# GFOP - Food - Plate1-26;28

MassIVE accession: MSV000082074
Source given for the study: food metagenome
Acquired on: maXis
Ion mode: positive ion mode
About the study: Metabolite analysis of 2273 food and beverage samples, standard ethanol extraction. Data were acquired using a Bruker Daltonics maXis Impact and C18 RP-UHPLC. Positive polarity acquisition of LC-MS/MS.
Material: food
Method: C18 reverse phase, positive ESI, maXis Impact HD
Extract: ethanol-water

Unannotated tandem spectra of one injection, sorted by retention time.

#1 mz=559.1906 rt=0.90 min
(144.080,0.03)
(146.061,0.07)
(159.092,0.04)
(188.070,1.00)
(189.074,0.15)
(205.097,0.26)
(206.100,0.05)

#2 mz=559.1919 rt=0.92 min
(146.059,0.12)
(159.092,0.04)
(188.070,1.00)
(189.073,0.11)
(205.097,0.32)
(206.100,0.06)

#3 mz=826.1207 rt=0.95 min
(188.070,0.28)
(189.073,0.04)
(203.053,0.02)
(205.097,0.14)
(206.099,0.03)
(622.029,1.00)
(623.031,0.15)
(624.034,0.02)

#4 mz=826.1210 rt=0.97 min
(188.070,0.29)
(189.073,0.04)
(203.052,0.03)
(205.097,0.14)
(206.098,0.02)
(622.029,1.00)
(623.034,0.18)
(624.030,0.02)

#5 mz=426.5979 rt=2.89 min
(158.995,0.05)
(219.016,0.16)
(237.028,0.27)
(253.033,0.08)
(287.054,1.00)
(288.058,0.23)
(289.060,0.05)
(334.065,0.07)
(361.026,0.15)
(379.031,0.29)

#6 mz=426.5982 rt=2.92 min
(97.029,0.04)
(219.016,0.13)
(237.029,0.15)
(287.055,1.00)
(288.056,0.16)
(291.039,0.04)
(343.008,0.05)
(361.023,0.11)
(363.055,0.07)
(379.033,0.14)

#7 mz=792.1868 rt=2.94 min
(127.036,0.05)
(145.049,0.09)
(287.056,0.21)
(347.094,1.00)
(348.096,0.12)
(363.061,0.06)
(381.067,0.12)
(633.142,0.53)
(634.139,0.08)
(649.103,0.07)

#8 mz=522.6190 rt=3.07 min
(133.028,0.12)
(161.022,0.18)
(193.049,1.00)
(287.055,0.45)
(288.056,0.14)
(361.023,0.53)
(362.026,0.16)
(379.034,0.72)
(487.051,0.14)
(505.061,0.14)

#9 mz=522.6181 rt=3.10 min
(133.026,0.10)
(161.024,0.24)
(193.049,1.00)
(194.051,0.11)
(287.054,0.45)
(343.013,0.10)
(361.022,0.52)
(379.034,0.62)
(487.060,0.18)
(505.068,0.11)

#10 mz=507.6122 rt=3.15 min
(163.038,1.00)
(164.040,0.14)
(237.011,0.08)
(287.055,0.68)
(343.013,0.11)
(361.023,0.44)
(379.033,0.54)
(380.035,0.09)
(381.048,0.11)
(487.053,0.19)

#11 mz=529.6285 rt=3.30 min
(147.044,0.12)
(162.036,0.15)
(175.039,0.26)
(207.065,1.00)
(208.069,0.13)
(287.053,0.27)
(343.013,0.13)
(361.023,0.41)
(379.033,0.41)
(487.057,0.12)

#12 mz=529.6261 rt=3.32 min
(147.043,0.11)
(175.038,0.21)
(207.065,1.00)
(208.070,0.10)
(237.023,0.11)
(287.055,0.38)
(343.010,0.12)
(361.023,0.46)
(379.033,0.63)
(487.055,0.17)

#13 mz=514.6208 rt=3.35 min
(145.027,0.18)
(177.054,1.00)
(178.059,0.11)
(287.053,0.35)
(361.023,0.45)
(362.027,0.10)
(379.033,0.49)
(395.061,0.11)
(439.038,0.08)
(487.057,0.10)

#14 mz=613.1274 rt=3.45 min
(109.028,0.04)
(127.038,0.16)
(145.049,0.06)
(159.028,0.10)
(162.037,1.00)
(163.039,0.15)
(164.033,0.04)
(204.043,0.06)
(231.049,0.06)
(410.094,0.14)

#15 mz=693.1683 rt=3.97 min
(175.039,0.28)
(207.065,1.00)
(208.070,0.13)
(287.053,0.23)
(288.058,0.06)
(323.041,0.07)
(341.057,0.07)
(383.062,0.08)
(425.068,0.08)
(443.088,0.09)

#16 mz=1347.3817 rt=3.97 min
(175.038,0.04)
(207.065,1.00)
(208.068,0.12)
(287.054,0.06)
(351.106,0.03)
(369.118,0.16)
(370.120,0.03)
(449.107,0.04)
(737.228,0.05)
(738.235,0.03)

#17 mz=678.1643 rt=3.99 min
(145.027,0.16)
(177.055,1.00)
(178.057,0.17)
(207.064,0.60)
(208.071,0.11)
(287.055,0.39)
(361.022,0.11)
(365.057,0.12)
(373.083,0.29)
(379.027,0.12)

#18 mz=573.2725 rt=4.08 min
(265.134,0.09)
(309.122,0.59)
(310.129,0.49)
(311.139,1.00)
(312.142,0.23)
(432.190,0.07)
(433.203,0.08)
(450.204,0.72)
(451.205,0.21)
(452.212,0.09)

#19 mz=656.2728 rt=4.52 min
(147.043,0.14)
(179.070,0.17)
(195.064,1.00)
(196.068,0.14)
(207.065,0.51)
(208.070,0.09)
(403.132,0.10)
(597.198,0.13)
(598.203,0.09)
(656.269,0.24)

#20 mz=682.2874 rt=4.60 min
(147.044,0.08)
(177.054,0.05)
(179.069,0.10)
(207.065,0.31)
(221.081,1.00)
(222.084,0.12)
(403.139,0.05)
(623.210,0.16)
(624.213,0.07)
(682.283,0.17)

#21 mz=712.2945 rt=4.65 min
(147.042,0.07)
(175.038,0.06)
(179.070,0.07)
(207.066,0.26)
(208.069,0.05)
(251.091,1.00)
(252.094,0.19)
(403.139,0.08)
(653.230,0.05)
(712.296,0.20)

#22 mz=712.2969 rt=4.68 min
(147.043,0.06)
(179.070,0.06)
(207.065,0.18)
(208.068,0.04)
(251.091,1.00)
(252.093,0.13)
(253.091,0.03)
(403.137,0.04)
(653.222,0.05)
(712.298,0.13)

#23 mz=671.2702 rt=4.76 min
(309.124,0.11)
(369.145,0.20)
(504.210,0.38)
(505.215,0.13)
(506.231,0.09)
(548.202,1.00)
(549.206,0.54)
(550.216,0.29)
(623.032,0.25)
(671.274,0.11)

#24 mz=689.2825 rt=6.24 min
(556.206,0.04)
(657.244,0.08)
(658.267,0.17)
(659.266,0.11)
(660.266,0.05)
(661.268,0.03)
(671.276,0.08)
(672.276,0.06)
(673.286,0.02)
(689.281,1.00)

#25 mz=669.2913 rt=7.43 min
(184.072,0.22)
(540.005,0.04)
(619.252,0.03)
(622.029,1.00)
(623.031,0.14)
(651.266,0.04)
(652.284,0.03)
(669.295,0.03)

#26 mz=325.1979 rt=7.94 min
(184.207,0.17)
(186.221,1.00)
(209.109,0.14)
(217.117,0.15)
(222.103,0.16)
(236.109,0.25)
(237.117,0.38)
(243.117,0.50)
(245.118,0.23)
(325.199,0.39)

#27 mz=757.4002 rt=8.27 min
(167.031,0.02)
(184.074,0.11)
(339.140,0.13)
(353.158,0.02)
(357.151,0.10)
(358.154,0.03)
(441.246,0.07)
(585.255,0.02)
(655.332,0.02)
(757.397,1.00)

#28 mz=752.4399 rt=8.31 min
(97.029,0.57)
(109.029,0.41)
(127.041,0.76)
(155.143,0.55)
(181.087,0.70)
(339.143,1.00)
(357.150,0.50)
(441.245,0.53)
(577.527,0.47)
(625.524,0.41)

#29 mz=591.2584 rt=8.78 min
(487.246,0.05)
(505.222,0.03)
(529.225,0.06)
(530.231,0.06)
(531.238,0.10)
(532.246,0.08)
(533.254,0.34)
(534.256,0.09)
(589.244,0.64)
(591.259,1.00)

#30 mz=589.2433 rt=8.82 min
(447.218,0.06)
(460.225,0.11)
(461.233,0.11)
(492.252,0.05)
(505.223,0.14)
(533.254,1.00)
(534.258,0.24)
(564.240,0.06)
(565.281,0.08)
(589.245,0.14)

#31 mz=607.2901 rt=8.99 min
(447.216,0.01)
(460.223,0.01)
(461.239,0.01)
(462.240,0.01)
(533.254,0.11)
(534.257,0.05)
(535.272,0.07)
(536.272,0.03)
(578.253,0.01)
(607.292,1.00)

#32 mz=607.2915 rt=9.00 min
(447.219,0.01)
(460.224,0.01)
(461.233,0.02)
(506.233,0.01)
(519.236,0.01)
(533.255,0.14)
(534.258,0.06)
(535.270,0.10)
(536.274,0.03)
(607.292,1.00)

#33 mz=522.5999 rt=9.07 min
(270.313,0.04)
(522.596,1.00)

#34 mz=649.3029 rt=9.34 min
(521.426,0.06)
(547.256,0.06)
(549.485,0.09)
(550.496,0.08)
(575.268,0.31)
(576.272,0.19)
(577.277,0.13)
(578.284,0.05)
(621.301,0.10)
(649.304,1.00)

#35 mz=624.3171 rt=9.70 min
(460.226,0.02)
(461.233,0.02)
(533.256,0.02)
(561.287,0.30)
(562.290,0.13)
(563.293,0.03)
(593.278,0.05)
(621.309,1.00)
(622.027,0.03)
(622.312,0.66)

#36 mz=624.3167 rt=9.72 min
(461.233,0.02)
(561.287,0.25)
(562.290,0.11)
(563.293,0.02)
(593.277,0.04)
(621.308,1.00)
(622.029,0.09)
(622.311,0.50)

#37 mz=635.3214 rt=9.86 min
(447.223,0.01)
(461.237,0.01)
(533.253,0.01)
(561.286,0.22)
(562.289,0.08)
(563.300,0.05)
(564.305,0.04)
(589.284,0.02)
(607.293,0.02)
(635.323,1.00)

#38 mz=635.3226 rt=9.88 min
(460.224,0.01)
(461.232,0.02)
(533.249,0.01)
(561.286,0.22)
(562.286,0.09)
(563.300,0.06)
(564.299,0.03)
(589.280,0.01)
(607.292,0.02)
(635.323,1.00)

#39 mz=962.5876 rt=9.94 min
(335.255,0.02)
(336.259,0.01)
(339.277,0.01)
(681.342,0.07)
(682.349,0.03)
(683.360,0.06)
(684.363,0.01)
(799.529,0.02)
(800.526,0.03)
(962.590,1.00)

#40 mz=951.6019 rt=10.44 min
(262.224,0.01)
(327.289,0.02)
(328.292,0.02)
(329.296,0.01)
(335.256,0.03)
(336.261,0.02)
(588.504,0.01)
(673.383,0.02)
(681.346,0.04)
(951.602,1.00)

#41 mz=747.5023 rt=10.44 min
(148.998,0.66)
(195.003,0.10)
(335.256,0.16)
(467.256,0.12)
(491.260,0.18)
(603.535,0.61)
(604.538,0.22)
(621.485,0.19)
(625.517,0.25)
(747.497,1.00)

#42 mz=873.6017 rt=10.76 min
(175.133,0.05)
(186.119,0.04)
(215.143,0.03)
(244.165,0.03)
(331.209,0.03)
(389.250,0.04)
(447.301,0.03)
(679.459,0.03)
(737.500,0.04)
(873.600,1.00)

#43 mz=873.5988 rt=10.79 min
(117.093,0.04)
(203.050,0.05)
(447.303,0.05)
(621.409,0.04)
(679.447,0.06)
(802.549,0.05)
(871.423,0.04)
(871.601,0.04)
(873.598,1.00)

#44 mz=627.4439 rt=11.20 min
(389.246,0.09)
(409.265,0.08)
(438.287,0.09)
(438.789,0.09)
(447.285,0.10)
(505.336,0.16)
(542.011,0.07)
(621.416,0.08)
(624.033,1.00)
(625.039,0.17)

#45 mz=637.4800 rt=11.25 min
(637.390,0.05)
(637.481,1.00)

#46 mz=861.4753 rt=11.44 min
(270.987,0.02)
(583.251,0.06)
(584.248,0.01)
(605.236,0.05)
(606.239,0.02)
(859.473,0.01)
(861.477,1.00)

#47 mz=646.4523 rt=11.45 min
(99.080,0.53)
(117.090,0.72)
(175.133,0.49)
(409.260,0.63)
(438.286,0.46)
(438.794,0.38)
(447.291,1.00)
(448.286,0.47)
(475.284,0.45)
(505.333,0.64)

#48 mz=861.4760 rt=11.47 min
(270.985,0.01)
(583.251,0.07)
(584.259,0.03)
(605.235,0.06)
(606.254,0.01)
(859.463,0.01)
(861.477,1.00)

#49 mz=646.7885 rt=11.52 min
(371.235,0.43)
(380.244,0.64)
(409.267,0.43)
(447.302,1.00)
(475.292,0.46)
(505.332,0.69)
(563.376,0.70)
(632.090,0.49)

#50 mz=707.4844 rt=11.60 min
(567.450,0.05)
(639.381,0.04)
(639.496,1.00)
(640.501,0.51)
(641.500,0.13)
(705.801,0.05)

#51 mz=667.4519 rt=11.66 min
(409.260,0.06)
(429.282,0.04)
(505.334,0.05)
(533.326,0.06)
(554.367,0.06)
(613.482,0.05)
(621.422,0.06)
(622.027,0.06)
(651.444,0.05)
(667.451,1.00)

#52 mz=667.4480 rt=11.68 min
(331.209,0.03)
(417.242,0.03)
(438.286,0.04)
(447.297,0.03)
(452.286,0.04)
(475.291,0.03)
(525.848,0.03)
(533.334,0.03)
(622.027,0.03)
(667.448,1.00)

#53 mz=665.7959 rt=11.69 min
(87.046,0.74)
(117.091,0.71)
(157.108,0.59)
(389.251,0.76)
(438.284,0.67)
(467.302,1.00)
(533.331,0.63)
(621.412,0.62)
(622.033,0.67)
(652.099,0.59)

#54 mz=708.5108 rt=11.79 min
(439.202,0.09)
(495.266,0.67)
(496.270,0.22)
(551.330,0.84)
(552.332,0.32)
(607.391,1.00)
(608.396,0.43)
(663.453,0.91)
(664.458,0.44)
(665.460,0.10)

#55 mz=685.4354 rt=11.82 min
(609.396,0.01)
(685.436,1.00)

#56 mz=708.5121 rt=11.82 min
(439.202,0.12)
(495.266,0.69)
(496.271,0.19)
(551.329,0.95)
(552.331,0.33)
(607.391,1.00)
(608.394,0.41)
(663.454,0.95)
(664.457,0.50)
(665.460,0.11)

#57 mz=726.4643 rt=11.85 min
(685.435,1.00)
(686.439,0.48)
(687.441,0.11)

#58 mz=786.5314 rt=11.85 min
(123.093,0.12)
(124.087,1.00)
(125.083,0.21)
(129.101,0.05)
(551.325,0.10)
(552.346,0.05)
(607.381,0.11)
(608.391,0.07)
(663.449,0.08)
(664.462,0.04)

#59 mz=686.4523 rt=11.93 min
(200.121,0.04)
(417.246,0.05)
(423.265,0.05)
(475.287,0.05)
(481.308,0.04)
(533.326,0.05)
(670.780,0.05)
(671.448,0.04)
(683.436,0.04)
(686.450,1.00)

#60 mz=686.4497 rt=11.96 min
(351.226,0.05)
(447.295,0.05)
(452.286,0.06)
(481.301,0.05)
(533.333,0.05)
(554.369,0.08)
(615.503,0.17)
(616.503,0.14)
(684.444,0.08)
(686.449,1.00)
